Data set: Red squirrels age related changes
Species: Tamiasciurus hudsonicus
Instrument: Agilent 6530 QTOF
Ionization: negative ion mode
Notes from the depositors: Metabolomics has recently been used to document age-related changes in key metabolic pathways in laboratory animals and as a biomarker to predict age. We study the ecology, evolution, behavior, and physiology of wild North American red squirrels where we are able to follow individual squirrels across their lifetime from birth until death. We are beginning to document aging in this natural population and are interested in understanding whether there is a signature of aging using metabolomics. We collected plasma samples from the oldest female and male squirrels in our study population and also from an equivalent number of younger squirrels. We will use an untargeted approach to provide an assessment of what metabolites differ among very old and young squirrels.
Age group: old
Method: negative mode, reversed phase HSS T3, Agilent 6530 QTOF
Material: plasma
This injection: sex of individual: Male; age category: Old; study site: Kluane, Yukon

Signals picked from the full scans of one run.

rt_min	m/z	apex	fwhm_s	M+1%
22.48	368.252	1.8e3	7	-
22.49	593.276	7.8e3	6	34
22.49	885.551	5.1e3	21	58
22.49	273.208	5.1e3	3	-
22.49	327.127	4.9e3	3	-
22.49	748.551	3.0e3	4	-
22.49	477.388	2.5e3	3	-
22.49	514.308	2.5e3	3	-
22.49	143.107	2.1e3	3	-
22.49	607.454	1.9e3	6	54
22.49	357.143	1.8e3	3	-
22.50	295.191	1.1e4	3	18
22.50	379.276	5.7e3	13	22
22.50	356.130	5.1e3	4	-
22.50	573.492	4.9e3	4	42
22.50	400.156	4.5e3	3	37
22.50	559.477	3.9e3	4	46
22.50	606.336	3.6e3	3	48
22.50	375.133	3.2e3	3	29
22.50	583.358	2.9e3	2	-
22.50	101.935	2.7e3	10	-
22.50	538.335	2.5e3	3	-
22.50	414.138	2.4e3	3	-
22.50	346.102	2.2e3	3	-
22.50	596.337	1.7e3	3	-
22.51	439.341	9.7e3	5	29
22.51	861.551	6.1e3	21	54
22.51	528.313	4.7e3	2	39
22.51	736.550	4.4e3	3	51
22.51	945.634	3.1e3	3	-
22.51	491.352	1.8e3	9	-
22.52	640.294	7.1e3	4	38
22.52	690.321	6.1e3	3	34
22.52	612.306	5.2e3	4	-
22.52	626.280	5.2e3	3	-
22.52	850.617	2.6e3	3	-
22.52	976.664	2.4e3	3	58
22.52	614.310	2.2e3	6	-
22.52	423.305	2.1e3	3	-
22.52	820.519	1.9e3	3	-
22.52	299.257	1.9e3	6	-
22.53	415.285	7.9e3	5	29
22.53	975.645	4.9e3	3	-
22.53	494.326	4.1e3	4	46
22.53	469.343	2.9e3	10	-
22.53	455.337	2.3e3	15	-
22.53	680.296	2.1e3	4	-
22.53	421.285	1.9e3	2	-
22.53	924.633	1.7e3	4	59
22.54	413.336	6.8e3	3	-
22.54	403.309	6.5e3	2	25
22.54	217.952	2.3e3	14	-
22.54	534.280	2.2e3	3	-
22.54	301.218	7.3e3	3	21
22.54	517.335	1.6e3	4	-
22.55	437.326	1.0e4	4	-
22.55	459.311	6.6e3	4	41
22.55	516.323	5.2e3	3	-
22.55	241.217	4.2e3	3	-
22.55	406.147	4.0e3	3	-
22.55	441.322	3.7e3	3	26
22.55	664.296	3.4e3	3	-
22.55	728.339	2.8e3	3	-
22.55	518.319	2.2e3	3	-
22.55	463.319	1.9e3	4	-
22.55	409.296	1.6e3	3	-
22.56	580.363	1.1e4	3	30
22.56	438.309	1.0e4	3	-
22.56	786.565	6.9e3	3	48
22.56	678.310	4.3e3	2	45
22.56	650.324	3.2e3	3	-
22.56	532.339	2.3e3	2	-
22.56	392.168	2.1e3	5	-
22.56	645.552	2.1e3	2	-
22.57	116.928	1.1e4	14	-
22.57	465.324	6.3e3	6	-
22.57	758.570	5.3e3	3	51
22.57	812.579	2.8e3	3	-
22.57	798.566	2.8e3	3	49
22.57	431.162	2.4e3	4	-
22.57	492.318	2.3e3	4	-
22.57	998.695	1.7e3	4	-
22.57	572.308	1.7e3	2	-
22.58	555.440	9.6e3	2	45
22.58	877.629	5.7e3	2	70
22.58	457.282	4.9e3	4	31
22.58	265.216	3.8e3	3	-
22.58	134.892	3.4e3	9	-
22.58	647.341	3.1e3	3	52
22.58	871.611	2.9e3	2	-
22.58	403.161	2.9e3	2	-
22.58	407.172	2.8e3	2	-
22.58	471.310	2.7e3	4	-
22.58	347.217	2.7e3	4	-
22.58	489.330	2.6e3	3	-
22.58	945.616	2.5e3	2	-
22.58	487.314	2.5e3	3	34
22.58	368.247	2.2e3	3	-
22.58	692.412	2.0e3	2	-
22.58	707.398	1.9e3	3	-
